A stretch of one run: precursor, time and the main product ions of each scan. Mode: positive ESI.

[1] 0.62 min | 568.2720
- Large (over 50%): 568.2713
- Medium (15 to 50%): 127.0864 / 189.0861
- Small (up to 15%): 143.0834 / 147.0764 / 155.0818 / 171.0746 / 226.1215 / 227.1061 / 228.0957 / 244.1287 / 246.1080 / 250.1217 / 268.1233 / 283.1447 / 301.1527 / 302.1510 / 308.1266 / 325.1482 / 414.2001 / 416.1753 / 565.2202

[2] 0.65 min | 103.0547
- Large (over 50%): 103.0546
- Small (up to 15%): 54.7911

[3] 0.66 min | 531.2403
- Large (over 50%): 187.1068 / 531.2365
- Medium (15 to 50%): 166.0855 / 187.0687 / 222.0431 / 244.1276 / 345.1736 / 369.1117
- Small (up to 15%): 120.0811 / 127.0882 / 141.0660 / 155.0801 / 159.0770 / 189.0837 / 204.0326 / 245.1309 / 270.1070 / 327.1304 / 345.1414 / 346.1817 / 387.1190 / 513.2281

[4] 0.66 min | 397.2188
- Large (over 50%): 397.2183
- Medium (15 to 50%): 110.0705 / 120.0799 / 166.0860 / 227.1140 / 244.1291 / 301.1474 / 308.1733
- Small (up to 15%): 103.0536 / 121.0834 / 143.1164 / 147.0779 / 155.0794 / 187.0716 / 198.1294 / 228.1178 / 233.1458 / 291.1668 / 309.1684 / 353.1216 / 362.6884 / 379.2094

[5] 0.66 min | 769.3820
- Large (over 50%): 769.3792
- Medium (15 to 50%): 244.1667 / 301.1861
- Small (up to 15%): 127.0871 / 129.1002 / 166.0867 / 171.0751 / 172.1048 / 212.0994 / 226.1541 / 301.1130 / 334.1569 / 354.1844 / 361.1776 / 469.2031 / 597.3381 / 604.1948 / 605.2429 / 765.8398 / 766.2830 / 766.3706 / 767.3811

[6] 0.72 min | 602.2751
- Large (over 50%): 189.0856 / 414.1979 / 602.2734
- Medium (15 to 50%): 157.0954 / 225.0843 / 386.1964
- Small (up to 15%): 129.0679 / 129.1007 / 155.0854 / 187.0715 / 213.1243 / 228.1356 / 241.1158 / 258.1050 / 315.1259 / 315.1664 / 368.1915 / 396.1884 / 415.1974 / 446.1894 / 474.2049 / 527.2516

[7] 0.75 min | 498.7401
- Large (over 50%): 498.7392
- Medium (15 to 50%): 243.1092 / 261.1523 / 487.2485 / 497.1796
- Small (up to 15%): 129.1074 / 155.0813 / 181.0957 / 187.1051 / 209.0872 / 215.1182 / 250.1158 / 284.1194 / 319.1374 / 340.1642 / 341.1381 / 377.6895 / 378.2018 / 390.2005 / 406.7024 / 496.2288 / 496.7371

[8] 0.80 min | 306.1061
- Large (over 50%): 306.1054
- Small (up to 15%): 110.0707 / 120.0789 / 122.0761 / 129.0999 / 143.1175 / 147.1147 / 152.0546 / 153.0632 / 155.0812 / 161.1042 / 195.1143 / 201.1241 / 209.0549 / 224.1188 / 265.0504 / 271.0614 / 283.0556 / 300.1111 / 304.1310 / 304.1826 / 304.2117

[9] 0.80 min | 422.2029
- Large (over 50%): 422.1991
- Medium (15 to 50%): 258.1054
- Small (up to 15%): 110.0722 / 129.1010 / 147.0757 / 195.1128 / 197.0904 / 226.1532 / 227.1015 / 231.0347 / 239.0661 / 248.1358 / 249.1442 / 266.1131 / 294.1388 / 319.1713 / 323.1349 / 351.1611 / 365.1761 / 388.1701 / 419.2040 / 420.6543

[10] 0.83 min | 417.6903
- Large (over 50%): 187.1083 / 189.1219 / 215.1351 / 246.1082 / 417.6882
- Medium (15 to 50%): 110.0741 / 143.1195 / 175.1060 / 189.0881 / 200.1030 / 201.1234 / 209.0970 / 219.1353 / 227.1005 / 229.1545 / 247.1100 / 285.1299 / 324.1250 / 373.1688 / 374.6872 / 384.1989 / 409.1960

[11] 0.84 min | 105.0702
- Large (over 50%): 105.0688
- Medium (15 to 50%): 103.0536

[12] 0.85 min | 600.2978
- Large (over 50%): 600.2961
- Medium (15 to 50%): 129.1025 / 240.1342 / 321.1880 / 598.2914
- Small (up to 15%): 129.0647 / 130.1033 / 164.0324 / 171.0763 / 189.0874 / 197.0909 / 217.0818 / 222.1223 / 223.1107 / 228.0507 / 242.1833 / 245.0764 / 256.1674 / 262.1015 / 311.2084 / 322.1989 / 339.2010

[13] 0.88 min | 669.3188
- Large (over 50%): 669.3169
- Medium (15 to 50%): 244.1287 / 414.1987 / 511.2491
- Small (up to 15%): 155.0804 / 171.0737 / 173.0882 / 189.0847 / 190.0889 / 211.1066 / 245.1305 / 256.1302 / 268.1277 / 284.1215 / 318.1315 / 339.1607 / 355.1467 / 408.1964 / 415.1968 / 426.1978 / 512.2443 / 513.2482

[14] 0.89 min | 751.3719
- Large (over 50%): 751.3722
- Medium (15 to 50%): 244.1661 / 283.1040 / 301.1852
- Small (up to 15%): 127.0859 / 130.1595 / 155.0827 / 226.0802 / 226.1164 / 226.1525 / 245.1669 / 288.1554 / 302.1899 / 380.1517 / 423.1946 / 424.1968 / 451.1885 / 469.2762 / 508.2152 / 526.3034 / 527.3027 / 587.1384

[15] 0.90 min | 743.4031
- Large (over 50%): 374.2007 / 622.0249 / 743.4035
- Medium (15 to 50%): 257.1241 / 261.1586 / 342.2105 / 740.3475
- Small (up to 15%): 122.0948 / 171.0753 / 189.0869 / 204.1298 / 288.1541 / 356.2012 / 376.2044 / 400.2129 / 474.2105 / 533.1150 / 561.3016 / 575.6409 / 623.0331 / 696.3341 / 697.3292

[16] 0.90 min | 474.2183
- Large (over 50%): 288.1547
- Medium (15 to 50%): 289.1562 / 474.2183
- Small (up to 15%): 115.0854 / 143.0816 / 155.0808 / 156.0790 / 159.0745 / 171.0777 / 189.0838 / 197.1113 / 241.1240 / 244.1289 / 250.1148 / 254.1512 / 302.1584 / 359.6564 / 360.1527 / 456.1919 / 457.2158 / 471.2538 / 472.2374

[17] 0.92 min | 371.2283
- Large (over 50%): 371.2282
- Medium (15 to 50%): 147.1154 / 215.1372
- Small (up to 15%): 129.0664 / 130.0863 / 143.0797 / 155.0827 / 167.0848 / 171.1072 / 187.1102 / 189.0868 / 197.1270 / 211.1041 / 216.1425 / 256.1275 / 272.1594 / 323.1084 / 355.1915 / 363.2027 / 369.1454 / 369.1809 / 369.2124

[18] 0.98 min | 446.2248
- Large (over 50%): 276.1184
- Small (up to 15%): 143.0811 / 143.1163 / 144.0849 / 145.0611 / 163.0713 / 171.0768 / 172.0834 / 189.0847 / 217.1166 / 226.1192 / 230.1110 / 258.1066 / 260.1253 / 277.1227 / 278.1252 / 374.6847 / 384.1895 / 410.2085 / 410.7077 / 428.2109 / 446.2238

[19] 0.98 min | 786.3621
- Large (over 50%): 786.3594
- Medium (15 to 50%): 331.1620 / 501.2282
- Small (up to 15%): 169.0981 / 171.0774 / 187.0689 / 216.0987 / 243.0973 / 268.1290 / 311.1702 / 313.1555 / 332.1679 / 339.1652 / 340.1652 / 388.1765 / 396.1852 / 411.1884 / 438.2033 / 446.2322 / 483.2162 / 502.2336 / 783.3719

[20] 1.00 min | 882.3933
- Large (over 50%): 882.3940
- Medium (15 to 50%): 189.0864 / 266.1112 / 286.1400
- Small (up to 15%): 155.0806 / 186.0821 / 244.1289 / 283.1340 / 284.1261 / 287.1432 / 297.1199 / 309.1524 / 324.1377 / 343.1581 / 372.1495 / 393.1864 / 394.1684 / 406.1714 / 411.1993 / 512.2551 / 582.3285 / 880.3502

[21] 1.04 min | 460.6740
- Large (over 50%): 460.6736
- Medium (15 to 50%): 155.0802 / 173.0921 / 244.1264 / 245.1162 / 375.2447 / 458.2603
- Small (up to 15%): 171.1064 / 215.1409 / 221.1044 / 252.1268 / 274.0924 / 276.1241 / 304.1077 / 311.0828 / 344.2327 / 362.1012 / 404.6928 / 420.1473 / 422.2099 / 447.2166 / 458.2256

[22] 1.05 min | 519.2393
- Large (over 50%): 519.2395
- Medium (15 to 50%): 173.0537 / 262.1031 / 501.2320
- Small (up to 15%): 109.0790 / 117.0627 / 127.0856 / 143.1154 / 145.0627 / 147.0755 / 212.1393 / 228.1086 / 239.1071 / 244.0967 / 258.1408 / 303.1365 / 372.1711 / 373.1710 / 375.1845 / 430.1938 / 516.2801 / 517.2960

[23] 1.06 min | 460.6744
- Large (over 50%): 460.6773
- Medium (15 to 50%): 136.0573 / 189.0849 / 213.1674 / 215.1404 / 245.1134 / 275.1009 / 336.1296 / 339.1665 / 343.6716 / 367.1326 / 432.1806
- Small (up to 15%): 244.1278 / 247.1082 / 253.1559 / 261.1309 / 278.1750 / 287.1720 / 291.1010 / 297.0942 / 415.1442 / 454.2382

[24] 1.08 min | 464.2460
- Large (over 50%): 375.2333 / 464.2454
- Medium (15 to 50%): 108.0794 / 112.0062 / 129.1023 / 148.0643 / 153.0679 / 171.0750 / 181.0694 / 253.1515 / 349.2169 / 361.1510 / 385.7033 / 405.1971 / 411.6645 / 439.6638 / 448.2208 / 453.6696
- Small (up to 15%): 198.1265 / 309.0184 / 376.2410 / 385.1993

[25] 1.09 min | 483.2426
- Large (over 50%): 483.2443
- Medium (15 to 50%): 129.1046 / 171.0802 / 289.1009 / 317.1487 / 410.2130 / 475.1987 / 481.2104 / 481.7098
- Small (up to 15%): 101.0712 / 175.1256 / 223.9972 / 241.1237 / 245.1090 / 260.1956 / 274.9478 / 326.1543 / 368.1696 / 371.1357 / 384.2003 / 420.1797 / 462.0973

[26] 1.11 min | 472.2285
- Large (over 50%): 472.2296
- Medium (15 to 50%): 129.1038 / 155.0812 / 173.0550 / 175.1098 / 187.0661 / 189.0831 / 190.0887 / 216.1442 / 226.1160 / 244.0984 / 244.1245 / 290.1373 / 325.1894 / 344.2065 / 372.1490 / 408.1986 / 415.1565 / 423.2325 / 453.6738 / 457.2500 / 469.1597

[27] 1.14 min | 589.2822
- Large (over 50%): 589.2807
- Medium (15 to 50%): 187.1066 / 286.1017 / 286.1739 / 402.2004
- Small (up to 15%): 132.1006 / 173.1281 / 188.1162 / 199.0707 / 202.0799 / 203.0647 / 258.1112 / 304.1886 / 355.1625 / 375.1796 / 385.1707 / 399.1864 / 400.2209 / 403.1817 / 421.1797 / 472.2229 / 587.2685

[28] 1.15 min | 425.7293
- Large (over 50%): 361.6988 / 362.1990 / 425.7313
- Medium (15 to 50%): 141.0997 / 155.0806 / 215.1132 / 218.1133 / 229.1173 / 252.1323 / 255.1412 / 258.1462 / 274.7367 / 283.1410 / 297.1575 / 310.1144 / 342.1816 / 349.1526 / 354.1765 / 390.2086 / 390.7151 / 418.1529 / 423.1723

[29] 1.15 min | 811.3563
- Large (over 50%): 811.3510
- Medium (15 to 50%): 155.0835 / 312.1630 / 340.1624 / 454.2195 / 510.2162 / 569.2618 / 570.2586
- Small (up to 15%): 101.0692 / 142.0470 / 146.0660 / 189.0858 / 215.1185 / 243.1018 / 255.1440 / 269.1248 / 363.1242 / 453.2103 / 545.7191 / 586.3038 / 604.2498 / 644.0016

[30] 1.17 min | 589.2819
- Large (over 50%): 187.1072 / 589.2811
- Medium (15 to 50%): 146.0601 / 172.0630 / 188.0702 / 188.1095 / 203.0634 / 203.1037 / 205.0950 / 206.1049 / 217.0805 / 226.1200 / 299.1315 / 304.1084 / 358.1544 / 403.1819 / 472.2230 / 483.7368 / 586.2855
- Small (up to 15%): 171.0785 / 258.1120 / 404.1834

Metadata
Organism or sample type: Streptococcus gordonii
Mass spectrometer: maXis
Material: biofilm extract
Dataset: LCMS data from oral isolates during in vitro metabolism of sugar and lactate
